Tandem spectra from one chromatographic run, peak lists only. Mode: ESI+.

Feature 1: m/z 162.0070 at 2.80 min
# mass/charge,INTENSITY
116.0504,12
120.0449,11
144.0446,100
145.0475,9

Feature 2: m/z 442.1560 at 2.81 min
# mass/charge,INTENSITY
140.0727,19
166.0496,28
215.0330,30
219.1024,15
231.0628,19
241.0872,14
258.1140,39
261.1126,28
270.1128,50
277.1404,17
285.1130,69
286.1080,29
287.1270,20
288.1251,30
296.0910,32
299.0918,100
312.1232,41
314.0980,24
315.1144,19
325.1051,49
343.1175,85
344.1199,18
380.1517,41
398.1607,21
399.1592,15
400.1338,14
424.1760,64
425.1763,18

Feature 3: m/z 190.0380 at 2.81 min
# mass/charge,INTENSITY
136.0752,27
146.0545,23
146.0641,16
147.0631,16
148.0408,61
160.0755,16
162.0547,27
162.0921,100
163.0594,54
172.0760,35
174.0561,21
175.0409,37
175.0618,16
177.0797,29

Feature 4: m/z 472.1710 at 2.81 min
# mass/charge,INTENSITY
109.0656,32
135.0448,69
140.0694,24
154.0876,43
165.0537,31
180.0649,40
187.0714,23
235.0983,53
262.1105,35
272.1254,52
274.1079,29
288.1219,41
300.0874,26
300.1259,100
301.0990,69
302.1397,19
310.1142,25
311.1048,34
313.0807,21
313.1053,30
330.0966,34
341.1061,19
359.1221,19
436.1741,34
454.1839,53
455.1878,25
456.1960,31
472.1652,33

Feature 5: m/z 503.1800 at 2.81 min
# mass/charge,INTENSITY
109.0635,31
135.0434,100
140.0707,41
166.0484,38
173.0589,24
183.1509,22
217.0873,25
229.0591,46
241.0862,26
248.0895,24
270.1121,32
274.1098,46
288.1228,23
312.1198,23
325.1067,23
345.0948,23
415.0888,24
424.1768,36
442.1900,28
452.1496,40
457.1042,36
459.1180,25
461.1009,55
470.1527,24
484.1688,26
484.2115,27
485.1016,26
486.1717,21

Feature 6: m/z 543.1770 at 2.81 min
# mass/charge,INTENSITY
135.0435,4
159.0911,2
269.0893,2
302.1081,7
383.1057,6
400.1380,15
401.1422,7
408.1022,2
410.1804,6
423.1212,3
426.1148,12
427.1152,4
431.1068,2
443.1414,100
444.1444,22
445.1479,6
482.1727,3
500.1873,9
501.1803,3
512.1198,3
525.1786,12
526.1896,4
527.2172,4
527.2593,5

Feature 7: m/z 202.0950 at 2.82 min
# mass/charge,INTENSITY
102.0560,17
127.0415,6
130.0640,4
145.0642,6
148.0742,4
155.0337,3
160.0755,12
162.0542,19
162.0913,16
163.0777,4
164.0596,10
173.0676,4
174.0549,5
174.0683,4
174.0919,5
175.0744,4
177.0521,4
178.0440,4
178.0866,3
183.0293,100
184.0326,20
184.1340,20
185.0316,5
186.0565,14
186.0922,6
187.0378,14
187.0717,13
188.0690,5

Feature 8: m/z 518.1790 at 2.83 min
# mass/charge,INTENSITY
109.0682,9
135.0427,39
140.0709,24
154.0861,15
166.0500,17
193.0499,12
211.0647,10
235.0939,11
248.0906,29
259.0995,10
274.1104,13
288.0943,12
289.0593,10
301.1052,13
317.1255,12
317.1404,14
343.1175,14
381.1419,9
386.1478,17
418.1511,13
419.1375,10
436.2872,10
500.0910,9
500.1886,100
501.1165,11
501.1871,45
502.1763,20
503.1864,14

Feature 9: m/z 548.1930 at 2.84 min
# mass/charge,INTENSITY
109.0284,9
135.0444,11
140.0717,13
154.0862,6
180.0658,11
211.0623,5
222.0948,5
237.9782,8
248.0917,5
262.1093,11
274.1049,6
288.1176,16
311.1069,8
333.1308,32
359.1125,11
391.1360,11
417.1161,17
434.1414,6
435.1728,5
504.1830,10
516.1805,100
517.1879,23
518.1970,12
530.1966,13
530.2267,5
531.1928,10
531.2345,10
532.1860,6

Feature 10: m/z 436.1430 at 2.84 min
# mass/charge,INTENSITY
109.0661,9
135.0443,14
162.0770,39
204.0877,7
222.0978,64
241.0854,8
257.1143,20
264.1251,10
270.1096,9
277.1892,11
283.0944,14
292.1144,28
293.1170,15
294.1321,27
320.1420,9
323.0900,20
341.1021,7
377.2054,78
378.2114,18
393.1628,9
394.1670,7
404.1299,21
405.2006,100
406.2059,17
418.1697,17
419.1802,9
420.1949,7
421.1636,12

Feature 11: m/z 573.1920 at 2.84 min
# mass/charge,INTENSITY
109.0659,8
136.0612,7
166.0502,6
274.1087,18
399.1069,9
416.1234,9
416.1412,5
441.1545,9
442.1101,25
443.1147,7
459.1362,100
460.1411,34
461.1469,13
473.1551,34
474.1559,11
475.1695,18
498.1747,11
530.2001,25
532.2300,18
533.2371,8
541.1815,51
542.1842,11
543.2115,11
555.1993,25
556.2086,6
557.1731,6
557.2122,7
558.1948,9

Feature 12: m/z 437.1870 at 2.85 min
# mass/charge,INTENSITY
97.0305,6
109.0657,5
135.0436,6
152.0559,5
162.0775,63
163.0781,6
180.0630,4
180.0878,11
204.0864,19
222.0986,100
223.1034,12
264.1215,14
265.1260,5
280.1201,5
283.0977,7
288.1228,4
292.1190,25
294.1343,6
301.1042,6
323.0919,6
324.1046,4
326.0870,5
341.1011,4
377.2040,21
405.2019,82
406.2072,25
420.2048,7
422.1592,8

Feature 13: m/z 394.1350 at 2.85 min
# mass/charge,INTENSITY
127.0763,5
136.0618,4
148.0610,2
185.0825,6
202.1091,47
203.1113,6
262.1305,100
263.1327,16

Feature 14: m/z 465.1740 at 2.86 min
# mass/charge,INTENSITY
70.0664,10
135.0440,7
136.0769,14
145.0863,19
149.0726,10
180.0979,5
188.0689,10
233.1304,8
243.1158,9
244.1149,12
261.1262,100
262.1057,8
262.1305,13
263.1281,5
293.1172,10
302.1483,60
303.1484,24
321.1466,26
334.1219,7
343.1660,9
367.0795,6
405.1697,95
406.1757,27
407.1685,7
432.1825,7
433.1918,15
447.1777,6
447.2142,7

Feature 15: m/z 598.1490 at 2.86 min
# mass/charge,INTENSITY
140.0716,5
201.0178,5
257.0424,2
397.0545,2
453.0803,4
463.0648,2
471.0914,4
481.0760,12
482.0793,4
499.0873,100
500.0901,27
501.0930,6
517.0977,2
580.1462,5
581.1508,2
598.1559,6

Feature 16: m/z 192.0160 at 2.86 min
# mass/charge,INTENSITY
119.0502,12
121.0641,5
138.0657,3
147.0435,3
149.0620,4
151.0503,6
165.0537,4
175.0393,100
175.0745,4
176.0423,16
176.0710,2
177.0189,4
177.0435,13
178.0509,8

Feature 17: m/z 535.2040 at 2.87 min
# mass/charge,INTENSITY
109.0254,32
135.0465,82
140.0713,100
153.0531,22
154.0861,29
180.0660,46
180.0870,31
193.0493,31
222.0738,23
238.1063,22
248.0898,34
262.1089,42
274.1052,30
309.0766,24
346.1071,26
390.1147,32
420.1411,42
423.1195,25
434.1396,24
436.1537,36
444.1230,22
502.2161,23
503.2055,37
517.1884,24
517.2213,27
518.1874,23
521.1464,26
535.1982,77

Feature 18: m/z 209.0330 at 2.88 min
# mass/charge,INTENSITY
91.0543,2
105.0352,3
107.0481,3
109.0663,2
120.0589,2
135.0452,3
137.0591,2
147.0446,2
148.0522,33
149.0544,3
151.0391,4
165.0547,10
166.0641,2
176.0465,19
177.0535,3
179.0334,4
190.0872,4
191.0364,3
191.0826,2
192.0593,3
193.0499,100
194.0562,30
194.0839,2
195.0607,4
198.0657,3

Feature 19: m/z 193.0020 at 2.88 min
# mass/charge,INTENSITY
119.0500,12
121.0659,7
147.0437,3
148.0508,2
149.0606,3
151.0533,4
165.0643,3
175.0385,100
176.0419,14
177.0558,12
178.0574,4

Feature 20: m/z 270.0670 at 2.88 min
# mass/charge,INTENSITY
109.0667,15
135.0455,39
140.0724,19
161.0625,15
166.0492,20
175.0384,25
204.1039,23
206.0793,12
213.0907,41
218.1170,17
225.1013,19
226.1307,12
226.1442,13
227.1025,23
228.1017,24
229.0831,11
230.1170,100
231.1009,80
232.0929,22
242.1055,22
242.1183,46
243.1232,14
246.1141,38
253.0476,20
253.0855,15
255.0797,16
255.0988,15
256.0965,16

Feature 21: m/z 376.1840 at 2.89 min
# mass/charge,INTENSITY
70.0655,37
71.0692,2
86.0964,5
120.0819,18
146.0604,2
183.1492,10
188.0685,3
217.1322,12
229.1550,100
230.1591,15
230.1717,3
235.0604,3
238.0145,3
243.0848,2
245.1292,6
251.9955,4
263.1389,45
264.1403,7
265.0663,5
294.1313,3
337.0493,5
346.1271,7
348.1466,16
359.1108,5
359.1555,2
360.1387,3
362.1101,2
376.1832,11

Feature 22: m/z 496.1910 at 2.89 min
# mass/charge,INTENSITY
81.0320,34
135.0383,34
135.0479,47
136.0770,29
137.0621,51
140.0718,49
153.0546,29
154.0884,69
180.0616,100
191.0235,31
262.1027,30
288.1237,93
289.1297,30
308.1035,30
309.0824,29
317.0936,32
342.1011,38
383.0724,33
384.1236,68
385.0957,43
420.1411,63
435.1765,65
477.1898,45
479.1518,45
480.1455,54
481.0816,67
481.1317,31
482.0920,29

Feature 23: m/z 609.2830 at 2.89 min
# mass/charge,INTENSITY
81.0336,12
135.0430,16
140.0700,20
154.0887,19
180.0664,16
248.0923,18
262.1069,22
288.1200,24
296.1950,13
354.1348,12
379.0452,13
380.0810,12
407.0390,68
413.0988,15
425.0495,16
481.0644,18
481.0836,22
494.0951,15
494.1215,16
499.0858,100
547.2553,37
576.1901,14
576.2260,16
590.1725,16
592.1498,17
593.1660,19
594.1578,22
609.2865,19

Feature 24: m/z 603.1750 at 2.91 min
# mass/charge,INTENSITY
140.0732,4
154.0856,5
166.0540,5
180.0626,4
274.1041,4
428.0972,33
429.1021,5
440.0969,5
458.1076,4
460.1255,4
470.0952,41
471.1029,11
471.1899,4
486.1046,79
487.1065,19
488.1141,5
491.1660,14
492.1688,5
502.1474,4
503.1308,100
504.1302,36
505.1077,4
505.1326,5
542.1974,4
567.1590,35
568.1617,13
585.1713,15
586.1801,11

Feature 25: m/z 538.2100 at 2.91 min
# mass/charge,INTENSITY
102.0915,8
135.0443,2
184.1710,6
202.1811,3
291.0500,5
309.0605,7
313.1203,2
320.0775,2
330.0613,2
337.0542,24
338.0566,5
362.0859,6
380.0992,4
392.1304,2
398.1048,12
399.1081,3
420.1279,4
438.1392,100
439.1430,25
440.1471,5
509.2098,4
520.2194,10
521.2136,4

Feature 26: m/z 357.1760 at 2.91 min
# mass/charge,INTENSITY
86.0965,100
87.1003,9
137.0628,9
145.0484,7
154.0855,7
159.0642,11
199.1810,50
202.1073,18
216.1248,36
222.0756,7
243.0904,7
245.1853,7
250.1593,21
275.9956,9
283.0892,6
310.0718,9
312.0911,7
313.1192,16
313.1753,9
316.0722,9
316.1249,8
338.1287,7
338.1577,13
338.1716,7
339.0884,7
340.0849,10
341.1032,24
343.1213,11

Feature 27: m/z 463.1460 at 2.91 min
# mass/charge,INTENSITY
135.0446,23
136.0798,24
149.0493,17
154.0869,23
170.0804,90
205.0517,20
222.0970,100
245.0949,32
245.1085,25
250.1084,16
262.1053,16
300.1249,24
309.0710,48
319.0840,18
340.1332,17
349.0891,24
350.1634,18
351.1118,29
367.0813,32
398.1277,17
405.1948,23
420.2100,21
424.1492,17
424.1685,16
433.1950,21
446.1815,24
446.2253,25
448.1789,27

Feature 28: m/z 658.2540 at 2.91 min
# mass/charge,INTENSITY
109.0633,31
135.0432,47
140.0744,54
150.0569,30
166.0515,40
193.0514,26
248.0901,29
252.0887,30
253.1057,35
257.0822,26
288.1225,28
330.0887,26
378.0625,43
395.0691,27
417.1387,27
473.2066,34
477.1659,29
544.1084,95
561.1373,99
625.1536,34
625.2007,33
629.2361,40
639.2031,32
641.2162,31
642.1777,26
642.2397,35
642.2679,33
658.2484,100

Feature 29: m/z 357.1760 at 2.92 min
# mass/charge,INTENSITY
70.0647,3
86.0966,100
154.0889,4
166.0492,4
175.0743,3
181.0749,3
199.1806,48
200.1720,4
216.1194,5
227.1751,10
245.1805,4
245.1907,5
250.0688,9
257.1870,5
268.0984,5
275.9907,3
297.1163,3
301.1006,3
301.1243,3
313.1108,4
316.0806,5
338.1577,5
339.0821,3
340.1112,8
341.1016,9
342.1035,4
343.1332,4
357.1732,7

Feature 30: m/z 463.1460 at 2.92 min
# mass/charge,INTENSITY
136.0613,35
154.0888,43
170.0813,78
193.0474,21
222.1012,100
245.1028,38
278.0997,20
288.1193,30
295.0856,22
309.0704,39
318.1365,49
322.1291,21
349.1410,21
366.1170,22
367.0835,23
369.1735,19
398.1566,22
405.2022,63
420.1494,21
424.1630,20
433.1955,27
444.1418,19
445.1255,25
445.1618,21
445.1850,39
446.1047,30
446.1430,33
446.1831,25

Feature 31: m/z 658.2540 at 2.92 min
# mass/charge,INTENSITY
109.0657,29
140.0684,23
154.0894,18
232.0921,18
235.0967,20
248.0932,23
262.1148,28
263.1054,27
274.1040,21
288.1355,23
325.1161,18
352.1164,29
396.1461,21
429.0729,18
439.0629,32
486.0993,19
518.1306,18
544.1112,65
544.1494,29
560.1871,18
561.1321,100
564.1561,19
625.1678,42
625.2003,30
640.1998,18
641.1955,30
643.1718,22
643.2068,23

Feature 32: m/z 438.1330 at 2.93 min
# mass/charge,INTENSITY
97.0288,2
135.0441,2
136.0626,4
162.0779,43
163.0795,4
180.0874,8
204.0893,13
222.0990,100
223.1008,14
292.1155,2
405.1996,8
406.1451,2
422.1588,2

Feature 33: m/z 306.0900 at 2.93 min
# mass/charge,INTENSITY
95.0489,5
120.0819,18
135.0405,5
138.0190,5
154.0870,7
166.0862,6
180.0674,11
191.0766,6
193.0476,6
214.1216,19
218.0783,4
223.9568,5
223.9701,6
242.1179,17
242.1755,6
244.0622,9
248.0877,6
260.1281,100
261.1288,17
263.1350,8
287.1392,16
288.0850,8
288.1219,23
288.1794,9
289.1051,6
289.1255,6
292.1148,6
293.0710,7

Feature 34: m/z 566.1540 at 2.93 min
# mass/charge,INTENSITY
135.0440,23
140.0719,10
154.0869,30
180.0657,100
222.0746,31
248.0911,12
262.1065,16
271.0591,13
274.1067,15
288.1246,15
323.0919,14
326.1386,19
336.1202,12
345.0813,11
351.0867,63
352.0797,11
352.0984,12
363.0905,11
369.0978,57
375.0875,12
377.0641,39
379.0826,18
391.0792,12
395.0750,11
453.0871,31
504.1708,12
548.1531,25
549.1626,12

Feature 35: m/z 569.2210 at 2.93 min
# mass/charge,INTENSITY
109.0673,30
135.0429,91
140.0734,45
154.0850,56
166.0486,39
171.0721,69
193.0501,30
231.0689,31
248.0897,37
274.1082,56
315.0898,30
384.1076,30
393.1500,33
410.1615,32
436.1266,33
453.1693,32
456.0981,29
459.1371,59
489.1847,30
530.1983,29
539.2220,94
551.2182,76
551.2626,29
552.2385,45
553.1844,100
554.1000,38
554.1913,45
569.2161,68

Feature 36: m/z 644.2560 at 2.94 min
# mass/charge,INTENSITY
135.0431,15
140.0706,18
166.0524,15
191.0693,18
222.0977,18
237.1057,14
248.0932,21
274.1097,13
352.1141,39
370.1252,17
396.1396,37
414.1483,20
440.1727,15
458.1835,25
470.0902,68
471.0810,14
472.1192,16
473.2125,20
530.1369,45
547.1541,100
586.1947,14
609.1328,17
611.1797,28
611.2090,12
628.1315,14
629.1862,33
629.2155,25
644.2532,35

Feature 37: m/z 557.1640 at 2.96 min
# mass/charge,INTENSITY
294.0752,6
296.0916,7
310.1075,3
326.0995,7
338.1036,3
354.0979,23
355.1004,4
356.1076,4
368.1119,3
378.0599,5
382.0948,19
383.0930,3
384.1089,3
394.0879,3
400.1464,2
412.1037,4
440.0987,5
443.1624,4
457.1249,6
459.1213,3
475.1544,2
477.1335,5
493.1610,5
511.1700,4
521.1536,6
539.1662,100
540.1691,31
541.1768,6

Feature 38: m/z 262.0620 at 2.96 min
# mass/charge,INTENSITY
83.0490,5
109.0278,8
112.0715,2
124.0753,3
138.0555,5
139.0631,5
150.0553,4
151.0392,3
152.0689,2
154.0863,100
155.0887,11
177.0198,3
180.0648,45
181.0691,5
198.0739,5
202.0896,2
203.0311,3
216.0986,4
217.0877,3
218.0902,3
220.0990,7
223.1108,2
232.0858,4
234.1133,7
243.0677,3
244.0973,10
245.0848,7
246.0764,3

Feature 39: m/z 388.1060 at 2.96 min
# mass/charge,INTENSITY
234.0778,4
277.0866,3
327.0676,2
328.1048,2
328.1282,2
346.0343,4
346.1458,3
347.0439,2
347.1269,2
347.1545,2
348.0547,3
356.1105,2
370.1286,100
371.1345,19
372.1056,3
372.1283,5
372.1485,3
373.0632,3
373.0884,2
373.1092,2
373.1477,3

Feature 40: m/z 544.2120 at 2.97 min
# mass/charge,INTENSITY
135.0458,73
137.0611,20
140.0696,48
213.1079,24
259.1094,63
271.1110,42
285.1262,64
292.1192,44
303.1348,20
317.1489,19
351.0870,28
385.1419,22
443.1291,22
443.1470,53
444.1525,21
445.1760,100
490.2061,19
494.1937,20
500.1850,39
501.1673,24
508.2023,46
508.2238,26
513.1946,32
525.1603,20
526.2192,74
527.2202,57
528.2278,25
529.2182,21

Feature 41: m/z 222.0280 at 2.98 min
# mass/charge,INTENSITY
133.0516,8
161.0475,100
162.0521,13
178.0579,3
180.0618,3
183.0443,4
189.0426,68
190.0439,8
193.0203,3
203.0339,3
206.0454,3
207.0528,98
208.0435,35
208.0650,4

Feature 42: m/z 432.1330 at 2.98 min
# mass/charge,INTENSITY
120.0824,7
135.0460,12
218.1388,7
264.0862,71
265.0873,7
286.1697,8
286.1819,26
323.0902,14
328.1192,14
340.1146,45
340.1331,8
341.1189,13
346.0382,10
354.1304,7
358.1299,9
372.1432,69
373.1422,18
390.1621,11
392.0811,8
400.1397,100
401.1278,11
401.1524,14
413.1719,15
414.1500,16
414.1771,15
417.1352,20
417.1695,11
418.1667,11

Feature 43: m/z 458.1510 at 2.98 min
# mass/charge,INTENSITY
135.0450,97
137.0597,37
140.0699,38
151.0410,49
151.0716,29
193.0854,67
217.0860,30
219.1029,29
235.0990,31
237.1123,73
248.0887,27
259.0983,27
286.1075,53
301.0995,41
301.1137,38
323.0845,53
328.0894,33
359.1166,31
416.1388,29
422.1603,33
423.1558,69
424.1677,28
440.1637,100
441.1679,83
442.1120,41
442.1552,32
442.1867,46
443.1590,37

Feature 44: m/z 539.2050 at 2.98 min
# mass/charge,INTENSITY
86.0962,100
120.0797,48
135.0449,77
140.0680,55
154.0864,84
180.0669,37
191.0685,40
193.0477,89
229.1531,39
262.1005,43
269.0833,34
288.1245,59
313.1154,39
320.1122,36
329.1513,70
354.0935,42
383.0995,36
396.1354,64
410.1776,38
475.1586,34
498.1251,34
503.1988,43
520.1741,66
521.1602,75
521.2065,83
522.2231,36
523.1559,59
524.1949,35

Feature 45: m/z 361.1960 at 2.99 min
# mass/charge,INTENSITY
132.0639,12
135.0426,10
178.1082,19
190.1108,19
204.1239,100
212.0820,14
250.1246,19
260.1876,25
261.1933,42
263.1378,10
273.0895,9
290.1643,23
301.1126,15
317.2591,34
323.0277,9
330.1516,22
332.1642,46
343.2318,11
344.0768,15
344.1064,11
344.1289,13
345.0548,10
345.1426,15
346.0810,10
346.2045,11
346.2260,54
347.1616,9
347.2306,16

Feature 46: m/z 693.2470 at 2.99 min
# mass/charge,INTENSITY
102.0577,36
135.0382,37
154.0866,47
180.0618,73
203.0482,66
222.0992,62
229.0604,39
248.0802,31
262.0976,44
262.1121,50
274.0998,71
288.1178,54
295.0750,33
306.1279,35
362.1299,33
490.2176,34
496.1754,41
631.2087,54
656.2644,31
657.1974,80
674.2344,33
674.2803,41
675.2444,35
676.1896,59
676.2458,39
677.2377,56
678.1953,35
693.2419,100

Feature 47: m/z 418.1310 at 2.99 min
# mass/charge,INTENSITY
188.0741,83
239.1093,45
252.0993,37
254.1281,40
265.0832,45
266.0893,43
304.1493,72
305.0856,82
330.0891,40
345.0879,38
348.1367,37
352.0534,73
356.1982,100
375.1831,35
378.1509,41
380.0800,47
380.1697,34
400.1128,72
400.1502,57
400.1773,35
401.0878,46
401.1324,46
402.0538,37
402.1216,35
402.1504,66
402.1805,43
403.1598,39
404.1350,47

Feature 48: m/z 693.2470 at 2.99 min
# mass/charge,INTENSITY
100.0207,41
109.0624,72
135.0448,100
140.0695,43
149.0500,46
153.0552,50
154.0863,66
189.0874,42
203.0475,98
222.0726,59
222.1035,72
226.0651,42
232.0950,55
248.0932,50
262.1116,64
274.1066,50
288.1241,70
289.1295,41
295.0752,51
358.0529,44
521.2268,88
649.3237,42
652.1494,45
657.2620,42
676.2365,61
677.0553,41
677.2473,54
693.2543,61

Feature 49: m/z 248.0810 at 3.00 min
# mass/charge,INTENSITY
95.0499,60
96.0555,15
97.0663,30
112.0809,6
140.0700,18
152.0691,7
166.0512,25
181.0490,7
188.1116,7
190.1080,9
192.1375,7
195.0314,8
201.0751,10
202.0808,8
203.0902,6
204.1243,5
206.0799,7
206.1374,100
207.1364,12
215.0357,8
216.1011,47
218.1048,5
220.1020,6
220.1344,14
231.0679,15
232.0974,78
233.1041,17
234.1117,19

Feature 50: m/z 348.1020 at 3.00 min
# mass/charge,INTENSITY
157.1245,10
164.1451,13
180.0668,9
224.1649,18
226.1809,11
228.1586,15
232.0630,13
235.0587,19
242.1753,21
260.0567,13
266.0058,15
266.1714,11
270.1683,20
284.1848,15
288.0496,21
288.1803,44
289.1790,12
303.1965,11
304.1523,20
306.1859,12
307.0301,9
320.0462,11
320.0668,14
320.0848,12
330.1905,100
331.1935,23
331.2237,19
332.1104,19

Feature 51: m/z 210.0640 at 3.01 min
# mass/charge,INTENSITY
95.0498,10
140.0394,7
141.0425,10
151.0048,10
151.0389,6
154.0517,12
155.0538,7
165.0606,14
167.0575,9
167.0714,6
169.0467,11
170.0676,9
179.0037,13
183.0822,8
185.0579,7
185.0970,16
192.0668,12
192.0985,12
193.0482,100
194.0826,22
194.0972,10
195.0703,16
195.0872,34
196.0894,7
197.0159,20
198.0722,6
210.0613,34

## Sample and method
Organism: Lecanicillium psalliotae
Instrument: Xevo TQ MS
Study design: Pure cultures of the hyperparasitic fungus Lecanicillium psalliotae were grown on different solid substrates (oats, brown rice, white rice, coffee) to compare their metabolite profiles. Runs include blanks and a pooled QC.
Run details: strain: H35; medium: brown rice
Title: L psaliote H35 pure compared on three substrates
